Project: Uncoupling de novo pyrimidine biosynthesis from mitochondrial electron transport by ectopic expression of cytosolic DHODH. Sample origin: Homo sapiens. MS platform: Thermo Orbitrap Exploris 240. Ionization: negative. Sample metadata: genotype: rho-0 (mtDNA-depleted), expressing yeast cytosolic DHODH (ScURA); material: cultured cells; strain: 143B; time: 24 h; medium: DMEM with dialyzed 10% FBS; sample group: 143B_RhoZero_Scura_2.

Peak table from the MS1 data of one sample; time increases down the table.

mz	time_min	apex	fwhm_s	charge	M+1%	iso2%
166.994	20.35	1.8e5	12	-	-	-
85.030	20.38	2.2e5	14	-	-	-
184.968	20.38	1.7e5	6	-	-	-
334.897	20.40	2.3e5	5	-	-	-
143.108	20.40	1.5e5	10	-	-	-
237.134	20.43	1.7e5	24	-	-	-
204.913	20.45	2.4e5	73	-	-	-
294.904	20.46	2.4e5	19	-	-	-
310.878	20.46	2.1e5	11	-	-	-
143.071	20.46	1.5e5	9	-	-	-
60.986	20.48	6.8e5	9	-	-	-
226.863	20.48	5.4e5	35	-	-	-
60.982	20.48	2.7e5	5	-	-	-
115.076	20.48	2.1e5	17	-	-	-
205.160	20.50	1.7e5	8	-	-	-
146.966	20.51	2.1e5	26	-	-	-
178.903	20.58	2.2e5	10	-	-	-
87.045	20.58	1.7e5	27	-	-	-
334.896	20.59	2.9e5	14	-	-	-
294.904	20.59	1.6e5	9	-	-	-
60.991	20.61	7.7e5	5	-	-	-
60.986	20.61	6.3e5	18	-	-	-
244.906	20.61	2.4e5	26	-	-	-
80.012	20.63	1.5e5	7	-	-	-
117.019	20.64	2.5e5	107	-	-	-
61.000	20.67	7.1e5	11	-	-	-
98.967	20.69	1.4e5	9	-	-	-
311.169	20.72	2.2e5	10	-	-	-
166.994	20.72	1.9e5	16	-	-	-
85.030	20.74	2.4e5	50	-	-	-
115.077	20.74	1.6e5	11	-	-	-
143.071	20.76	1.2e5	4	-	-	-
178.903	20.79	1.8e5	24	-	-	-
325.184	20.80	2.6e5	5	-	-	-
224.166	20.82	2.0e5	14	-	-	-
241.217	20.84	2.0e5	27	-	-	-
238.128	20.90	1.4e5	10	-	-	-
80.012	20.90	1.2e5	4	-	-	-
290.029	20.92	2.4e5	45	-	-	-
60.009	20.93	2.5e5	27	-	-	-
199.000	20.95	2.6e5	14	-	-	-
165.041	20.95	1.5e5	13	-	-	-
185.082	20.95	1.4e5	7	-	-	-
143.108	20.96	1.5e5	7	-	-	-
157.087	20.96	1.3e5	10	-	-	-
87.045	20.98	2.5e5	26	-	-	-
87.009	20.98	2.1e5	12	-	-	-
89.043	20.98	1.9e5	8	-	-	-
115.076	20.98	1.5e5	9	-	-	-
226.862	21.00	5.7e5	21	-	-	-
80.012	21.01	1.5e5	8	-	-	-
60.990	21.03	6.2e5	13	-	-	-
162.982	21.03	2.0e5	15	-	-	-
60.987	21.05	7.0e5	4	-	-	-
297.244	21.05	2.5e5	20	-	-	-
60.999	21.08	6.2e5	12	-	-	-
281.249	21.08	2.9e5	7	-	-	-
166.994	21.08	1.9e5	7	-	-	-
205.160	21.11	2.6e5	24	-	-	-
238.128	21.14	1.9e5	10	-	-	-
60.991	21.17	1.1e6	6	-	-	-
61.000	21.17	6.3e5	8	-	-	-
84.009	21.17	3.1e5	38	-	-	-
311.169	21.17	1.9e5	10	-	-	-
60.986	21.19	5.5e5	5	-	-	-
143.108	21.19	1.4e5	9	-	-	-
281.249	21.22	2.5e5	9	-	-	-
199.000	21.24	2.0e5	32	-	-	-
165.041	21.25	2.1e5	16	-	-	-
169.098	21.27	1.8e5	41	-	-	-
178.903	21.30	2.2e5	11	-	-	-
166.994	21.32	1.5e5	9	-	-	-
87.045	21.33	2.0e5	9	-	-	-
206.950	21.35	2.3e5	24	-	-	-
269.249	21.38	2.0e5	6	-	-	-
257.240	21.41	3.1e5	11	-	-	-
237.134	21.41	2.2e5	14	-	-	-
226.862	21.45	5.2e5	47	-	-	-
87.009	21.45	2.6e5	44	-	-	-
281.249	21.45	1.9e5	20	-	-	-
325.185	21.48	1.9e5	22	-	-	-
60.986	21.49	7.4e5	8	-	-	-
60.996	21.51	6.7e5	12	-	-	-
241.217	21.51	2.6e5	35	-	-	-
84.009	21.51	2.1e5	11	-	-	-
80.012	21.51	1.6e5	28	-	-	-
68.996	21.53	1.3e5	9	-	-	-
226.865	21.54	4.1e5	17	-	-	-
85.029	21.54	2.4e5	4	-	-	-
221.155	21.54	1.6e5	12	-	-	-
98.967	21.56	1.6e5	7	-	-	-
89.043	21.58	2.6e5	23	-	-	-
115.076	21.58	1.8e5	11	-	-	-
128.997	21.59	2.8e5	27	-	-	-
61.000	21.62	6.0e5	9	-	-	-
297.244	21.64	3.2e5	23	-	-	-
131.071	21.64	1.7e5	13	-	-	-
60.986	21.66	6.3e5	7	-	-	-
112.986	21.67	7.6e5	146	-	-	-
213.150	21.67	1.4e5	13	-	-	-
